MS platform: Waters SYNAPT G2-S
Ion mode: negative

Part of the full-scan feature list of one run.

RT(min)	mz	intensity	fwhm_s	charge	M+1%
4.48	515.145	5.6e2	12	-	-
4.48	323.078	4.7e2	4	-	-
4.48	441.177	4.5e2	13	-	-
4.48	106.066	4.4e2	5	-	-
4.50	203.129	5.7e3	5	-	-
4.50	230.140	2.5e3	4	-	-
4.50	185.119	2.1e3	5	-	-
4.50	285.171	1.6e3	5	-	-
4.50	283.119	1.3e3	6	-	-
4.50	194.045	1.3e3	4	-	-
4.50	150.056	8.2e2	5	-	-
4.50	252.125	5.3e2	5	-	-
4.50	358.135	3.8e2	15	-	-
4.50	364.180	3.4e2	27	-	-
4.51	349.003	5.1e3	29	-	-
4.51	241.145	1.2e3	4	-	-
4.51	425.147	8.5e2	5	-	-
4.51	387.204	6.7e2	7	-	-
4.51	299.188	5.9e2	9	-	-
4.51	418.211	4.3e2	5	-	-
4.51	392.082	4.2e2	16	-	-
4.51	1005.501	4.1e2	6	-	-
4.51	417.214	3.4e2	15	-	-
4.53	273.171	2.4e3	5	1	24
4.53	269.139	2.3e3	4	-	-
4.53	389.145	1.1e3	5	-	-
4.53	237.124	9.8e2	5	-	-
4.53	405.179	5.7e2	12	-	-
4.53	399.084	5.2e2	4	-	-
4.53	301.148	5.0e2	6	-	-
4.55	336.144	3.7e3	6	1	18
4.55	243.124	3.0e3	6	1	13
4.55	525.036	2.2e3	48	1	32
4.55	373.151	1.8e3	6	-	-
4.55	155.108	1.7e3	6	-	-
4.55	380.176	1.4e3	13	1	20
4.55	231.124	1.2e3	9	1	20
4.55	207.012	9.2e2	17	-	-
4.55	201.114	8.6e2	4	-	-
4.55	398.114	8.6e2	4	-	-
4.55	429.214	8.4e2	7	-	-
4.55	215.002	8.3e2	18	-	-
4.55	427.198	8.2e2	22	-	-
4.55	155.024	3.9e2	10	-	-
4.55	393.159	3.8e2	12	-	-
4.55	450.076	3.8e2	4	-	-
4.55	183.103	3.7e2	11	-	-
4.56	198.113	3.6e3	5	-	-
4.56	473.074	2.3e3	6	-	-
4.56	557.135	2.0e3	38	-	-
4.56	387.167	2.0e3	7	-	-
4.56	368.082	1.9e3	6	-	-
4.56	404.080	1.3e3	6	-	-
4.56	350.006	1.1e3	21	-	-
4.56	297.041	9.5e2	6	1	29
4.56	258.992	8.8e2	24	-	-
4.56	502.039	6.3e2	5	-	-
4.56	567.079	5.6e2	4	-	-
4.56	349.187	4.5e2	6	-	-
4.56	352.115	4.0e2	4	-	-
4.56	153.092	3.9e2	6	-	-
4.56	376.143	3.8e2	43	-	-
4.58	477.259	3.4e3	6	1	19
4.58	455.276	1.5e3	4	-	-
4.58	433.115	1.4e3	6	-	-
4.58	403.162	1.1e3	5	-	-
4.58	171.103	1.1e3	5	-	-
4.58	551.272	1.1e3	5	-	-
4.58	267.124	7.1e2	7	-	-
4.58	378.156	6.8e2	7	-	-
4.58	509.226	6.5e2	6	-	-
4.61	383.172	3.4e3	5	1	25
4.61	535.241	2.0e3	5	-	-
4.61	319.140	1.0e3	7	-	-
4.61	363.166	5.9e2	6	-	-
4.61	603.069	3.8e2	6	-	-
4.61	442.121	3.6e2	5	-	-
4.61	314.044	3.5e2	6	-	-
4.63	306.063	5.9e3	5	1	12
4.63	142.123	4.0e3	5	-	-
4.63	109.029	3.2e3	66	-	-
4.63	505.100	3.0e3	5	1	21
4.63	435.224	2.9e3	5	-	-
4.63	329.067	2.1e3	6	-	-
4.63	286.039	1.3e3	5	-	-
4.63	254.101	1.3e3	7	-	-
4.63	211.043	9.5e2	6	-	-
4.63	316.071	6.5e2	6	-	-
4.63	431.192	6.4e2	6	-	-
4.63	368.034	6.4e2	6	-	-
4.63	220.099	5.0e2	7	-	-
4.63	625.049	5.0e2	5	-	-
4.63	322.037	4.2e2	6	-	-
4.63	427.154	3.7e2	5	-	-
4.64	395.165	3.0e3	4	1	17
4.64	295.130	7.0e2	8	-	-
4.64	558.137	5.8e2	26	-	-
4.66	640.406	1.7e3	5	1	44
4.66	374.089	8.5e2	4	-	-
4.66	465.199	7.6e2	4	-	-
4.66	738.374	6.2e2	5	-	-
4.66	359.172	5.1e2	5	-	-
4.68	285.171	2.0e3	6	-	-
4.68	185.118	5.5e2	6	-	-
4.68	376.146	4.6e2	25	-	-
4.68	549.257	3.8e2	4	-	-
4.70	267.160	4.5e3	5	-	-
4.70	433.208	2.0e3	6	1	24
4.70	419.099	1.9e3	5	1	27
4.70	508.223	1.3e3	20	-	-
4.70	236.093	6.0e2	36	-	-
4.70	286.168	4.8e2	5	-	-
4.70	383.080	4.8e2	5	-	-
4.70	179.070	3.7e2	5	-	-
4.71	263.129	5.1e3	4	-	-
4.71	563.178	2.8e3	5	1	23
4.71	514.235	1.9e3	8	1	21
4.71	135.008	1.9e3	64	-	-
4.71	154.022	1.9e3	61	-	-
4.71	219.139	1.4e3	5	-	-
4.71	331.117	9.2e2	3	-	-
4.71	334.135	4.5e2	9	-	-
4.71	165.091	4.2e2	4	-	-
4.73	243.103	1.8e3	4	1	23
4.73	282.135	1.4e3	7	-	-
4.73	247.058	8.2e2	6	-	-
4.73	137.097	6.9e2	7	-	-
4.73	217.122	6.7e2	4	-	-
4.73	515.238	6.1e2	10	-	-
4.73	329.101	5.9e2	6	-	-
4.73	612.205	5.7e2	8	-	-
4.73	181.087	4.9e2	4	-	-
4.73	135.045	3.6e2	5	-	-
4.75	361.152	4.1e3	5	1	22
4.75	387.203	2.6e3	5	1	25
4.75	260.990	2.0e3	30	1	13
4.75	199.098	1.7e3	7	-	-
4.75	184.098	9.8e2	7	-	-
4.75	238.108	5.5e2	6	-	-
4.75	199.114	4.7e2	7	-	-
4.76	383.172	1.7e3	5	-	-
4.76	363.166	1.3e3	4	-	-
4.76	389.146	1.1e3	9	1	34
4.76	525.271	7.4e2	6	-	-
4.76	499.078	5.7e2	17	-	-
4.76	256.156	5.5e2	6	-	-
4.79	198.113	2.3e3	5	-	-
4.79	265.145	9.6e2	6	-	-
4.79	373.151	8.1e2	5	-	-
4.79	174.956	5.7e2	14	-	-
4.79	475.088	5.6e2	8	-	-
4.81	447.130	1.3e3	6	1	39
4.81	513.074	1.1e3	8	-	-
4.81	405.178	6.7e2	7	-	-
4.81	253.146	4.5e2	6	-	-
4.81	200.129	4.4e2	4	-	-
4.81	386.190	4.3e2	7	-	-
4.83	361.187	2.6e3	6	1	24
4.83	515.087	2.5e3	15	1	25
4.83	385.188	2.2e3	7	1	16
4.83	637.302	1.0e3	4	1	42
4.83	712.877	9.0e2	5	2	81
4.83	735.271	6.7e2	4	-	-
4.83	579.260	4.7e2	6	-	-
4.83	505.138	4.4e2	3	-	-
4.83	645.349	4.2e2	4	-	-
4.84	347.171	3.2e3	5	1	19
4.84	377.197	2.1e3	5	1	28
4.84	343.086	7.2e2	5	-	-
4.84	461.110	6.0e2	5	-	-
4.84	255.160	4.8e2	14	-	-
4.86	186.113	3.6e3	5	-	-
4.86	488.160	2.6e3	5	-	-
4.86	359.117	1.1e3	5	-	-
4.86	586.130	8.3e2	6	-	-
4.86	321.155	7.4e2	10	1	27
4.86	267.161	6.6e2	5	-	-
4.86	363.218	5.4e2	4	-	-
4.86	608.110	4.6e2	4	-	-
4.88	254.140	8.4e2	7	-	-
4.88	284.150	6.9e2	5	-	-
4.88	347.207	5.2e2	6	-	-
4.88	285.174	4.6e2	7	-	-
4.88	248.034	4.3e2	19	-	-
4.90	433.208	4.9e3	5	1	22
4.90	242.140	1.2e3	5	-	-
4.90	273.985	8.7e2	39	-	-
4.90	515.119	8.6e2	6	-	-
4.90	210.077	8.4e2	4	-	-
4.90	471.154	8.2e2	5	1	39
4.90	457.146	8.2e2	8	-	-
4.90	553.159	4.5e2	5	-	-
4.91	260.097	4.7e3	36	1	15
4.91	441.175	4.1e3	5	1	16
4.91	769.365	2.5e3	4	1	31
4.91	509.108	1.0e3	4	-	-
4.91	439.162	8.2e2	5	-	-
4.91	867.332	6.6e2	4	-	-
4.91	391.199	6.5e2	4	-	-
4.91	359.171	6.3e2	15	-	-
4.91	179.055	4.9e2	5	-	-
4.91	524.067	4.7e2	4	-	-
4.91	119.035	4.3e2	4	-	-
4.91	593.151	4.2e2	14	-	-
4.91	419.194	4.0e2	4	-	-
4.91	607.072	3.9e2	4	-	-
4.91	629.054	3.9e2	4	-	-
4.91	473.109	3.8e2	5	-	-
4.93	497.077	4.5e3	47	1	26
4.93	425.182	2.7e3	6	-	-
4.93	323.162	1.4e3	5	-	-
4.93	395.170	6.1e2	7	-	-
4.93	519.059	5.2e2	50	-	-
4.93	198.114	4.8e2	5	-	-
4.93	475.093	4.5e2	11	-	-
4.93	101.024	4.3e2	4	-	-
4.95	263.129	5.1e3	5	1	17
4.95	405.214	1.3e3	7	-	-
4.95	219.139	6.0e2	6	-	-
4.95	215.128	5.6e2	5	-	-
4.95	248.990	4.2e2	16	-	-
4.95	238.890	3.5e2	9	-	-
4.98	240.124	3.0e3	6	1	14
4.98	273.171	1.5e3	5	-	-
4.98	321.044	7.7e2	38	-	-
4.98	519.145	5.4e2	15	-	-
4.98	371.135	3.5e2	7	-	-
4.99	361.151	3.2e3	3	-	-
4.99	262.112	2.5e3	29	1	14
4.99	243.124	2.4e3	6	-	-
4.99	319.047	2.0e3	6	-	-
4.99	429.213	1.7e3	6	1	26
4.99	341.030	9.3e2	4	-	-
4.99	221.118	7.0e2	7	-	-
4.99	237.053	5.8e2	6	-	-
4.99	417.214	5.6e2	6	-	-
4.99	288.128	5.0e2	5	-	-
4.99	444.190	4.6e2	8	-	-
4.99	432.979	3.7e2	4	-	-
4.99	454.965	3.4e2	6	-	-
5.01	199.098	5.1e3	6	1	12
5.01	221.079	3.6e3	6	1	15
5.01	223.061	2.0e3	7	1	18
5.01	351.017	6.1e2	11	-	-
5.01	137.097	5.8e2	5	-	-
5.01	203.069	5.5e2	4	-	-
5.01	197.119	5.4e2	15	-	-
5.01	349.975	4.4e2	4	-	-
5.01	499.071	4.2e2	8	-	-
5.03	268.155	2.0e3	6	-	-
5.03	443.067	1.1e3	5	-	-
5.03	471.282	8.0e2	5	-	-
5.03	507.153	6.9e2	5	-	-
5.03	569.250	5.6e2	5	-	-
5.03	247.839	5.2e2	34	-	-
5.03	225.053	5.1e2	13	-	-
5.03	246.077	4.0e2	4	-	-
5.04	385.187	3.7e3	5	1	20
5.04	255.066	2.3e3	21	1	15
5.04	215.108	2.1e3	4	-	-
5.04	381.230	1.1e3	4	-	-
5.04	379.045	7.9e2	6	1	29
5.04	483.107	6.3e2	5	-	-
5.04	261.102	5.1e2	5	-	-
5.04	391.104	4.5e2	9	-	-
5.04	479.104	3.9e2	6	-	-
5.04	327.087	3.6e2	6	-	-
5.06	461.074	1.4e3	8	1	24
5.06	245.119	7.5e2	4	-	-
5.06	227.108	7.3e2	4	-	-
5.06	457.078	7.0e2	6	-	-
5.06	784.839	4.5e2	5	2	118
5.06	369.066	3.9e2	18	-	-
5.08	216.909	2.7e3	64	-	-
5.08	284.151	2.0e3	5	-	-
5.08	336.026	1.3e3	22	-	-
5.08	409.149	6.8e2	5	-	-
5.08	507.116	5.7e2	5	-	-
5.08	393.160	5.3e2	7	1	32
5.08	286.166	5.3e2	5	-	-
5.08	527.052	3.9e2	44	-	-
5.08	485.135	3.9e2	6	-	-
5.08	352.825	3.8e2	21	-	-
5.08	425.146	3.8e2	6	-	-
5.10	1013.460	5.8e2	4	1	55
5.10	457.163	3.9e2	15	-	-
5.10	407.194	3.5e2	6	-	-
5.10	431.227	3.5e2	11	-	-
5.11	387.112	8.5e2	7	-	-
5.11	376.106	8.0e2	7	-	-
5.11	323.136	7.7e2	5	-	-
5.11	525.271	6.9e2	5	-	-
5.11	373.097	6.8e2	5	-	-
5.11	320.153	5.3e2	7	-	-
5.11	278.880	5.2e2	24	-	-
5.11	324.141	4.9e2	4	-	-
5.13	288.182	1.1e3	5	-	-
5.13	180.912	1.0e3	49	-	-
5.13	938.975	4.7e2	7	2	116
5.13	427.199	4.7e2	10	-	-
5.13	206.081	4.1e2	7	-	-
5.16	266.140	4.3e3	5	1	14
5.16	452.958	1.6e3	24	-	-
5.16	306.136	5.1e2	8	-	-
5.16	201.113	4.9e2	8	-	-
5.16	425.184	4.6e2	6	-	-
5.16	988.458	4.0e2	6	-	-
5.16	347.207	3.9e2	6	-	-
5.18	379.144	2.0e3	9	1	19
5.18	265.145	1.1e3	9	-	-
5.18	1148.495	6.1e2	7	-	-
5.18	289.167	4.4e2	5	-	-
5.18	689.006	4.2e2	14	-	-
5.18	386.090	3.9e2	5	-	-
5.19	938.396	3.2e3	5	1	41
5.19	456.159	1.5e3	21	-	-
5.19	1036.366	7.9e2	5	1	37
5.19	337.010	6.4e2	11	-	-
5.19	209.061	6.2e2	22	-	-
5.19	574.243	3.8e2	6	-	-
5.21	361.187	1.7e3	6	-	-
5.21	330.842	7.9e2	46	-	-
5.21	451.160	4.8e2	6	-	-
5.21	323.078	4.6e2	4	-	-
5.23	199.098	1.7e3	7	-	-
5.23	503.121	1.3e3	7	-	-
5.23	193.035	8.9e2	12	-	-
5.23	448.220	8.7e2	5	-	-
5.23	261.099	6.1e2	16	-	-
5.23	481.139	5.7e2	6	-	-
5.23	194.927	5.2e2	46	-	-
5.23	700.338	3.9e2	7	2	81
5.23	292.996	3.8e2	21	-	-
5.23	695.183	3.5e2	6	-	-
5.24	483.178	3.1e3	6	1	28
5.24	452.197	2.6e3	5	1	20
5.24	351.019	1.0e3	30	-	-
5.24	375.165	6.1e2	5	-	-
5.24	581.147	5.8e2	6	-	-
5.24	134.894	4.4e2	20	-	-
5.26	391.198	1.1e3	5	1	18
5.26	157.087	9.1e2	4	-	-
5.26	200.129	6.0e2	5	-	-
5.26	443.192	5.7e2	7	-	-
5.28	320.155	4.9e2	5	-	-
5.28	395.175	4.2e2	8	-	-
5.30	284.150	2.2e3	5	-	-
5.30	355.140	1.8e3	5	-	-
5.30	365.034	1.1e3	19	1	18
5.30	334.133	7.7e2	9	-	-
5.30	232.875	4.8e2	38	-	-
5.30	218.905	3.9e2	14	-	-
5.31	373.187	8.2e2	7	-	-
5.31	435.224	7.1e2	6	-	-
5.31	475.088	6.7e2	10	-	-
5.31	429.214	6.6e2	11	-	-
5.31	333.653	4.2e2	11	-	-
5.34	256.156	2.6e3	5	-	-
5.34	245.140	1.1e3	6	-	-
5.34	824.491	1.0e3	5	-	-
5.34	243.124	1.0e3	5	-	-
5.34	695.177	6.9e2	16	1	37
5.34	922.460	5.8e2	5	-	-
5.34	254.856	5.1e2	33	-	-
5.36	473.146	4.7e3	6	1	24
5.36	339.109	1.1e3	6	-	-
5.36	571.114	9.9e2	5	-	-
5.36	270.135	9.1e2	8	-	-
5.36	1058.478	7.8e2	7	2	95
5.36	364.144	4.3e2	9	-	-
5.36	336.859	4.3e2	10	-	-
5.36	282.135	4.1e2	5	-	-
5.38	266.140	3.1e3	7	1	12
5.38	263.129	8.1e2	5	-	-
5.38	367.014	7.0e2	22	-	-
5.38	215.003	6.6e2	10	-	-
5.38	459.224	4.4e2	7	-	-
5.38	315.104	3.6e2	23	-	-
5.39	266.139	1.7e3	8	1	21
5.39	729.870	1.6e3	6	2	100
5.39	306.063	9.7e2	5	-	-
5.39	379.143	8.4e2	5	-	-
5.39	593.023	6.7e2	6	-	-
5.39	761.932	6.1e2	11	2	82
5.39	259.098	5.8e2	5	-	-
5.39	258.994	5.6e2	13	-	-
5.39	778.855	4.6e2	4	-	-
5.39	381.228	4.4e2	5	-	-
5.39	486.181	4.1e2	16	-	-
5.39	289.166	3.6e2	5	-	-
5.39	345.156	3.5e2	8	-	-
5.39	254.101	3.4e2	5	-	-
5.41	1127.506	4.1e3	5	1	61
5.41	563.249	1.8e3	4	2	45
5.41	433.114	1.5e3	6	-	-
5.41	571.043	1.1e3	5	-	-
5.41	375.166	9.2e2	6	-	-
5.41	323.079	7.1e2	5	-	-
5.41	783.128	6.5e2	5	-	-
5.41	585.034	5.1e2	7	-	-
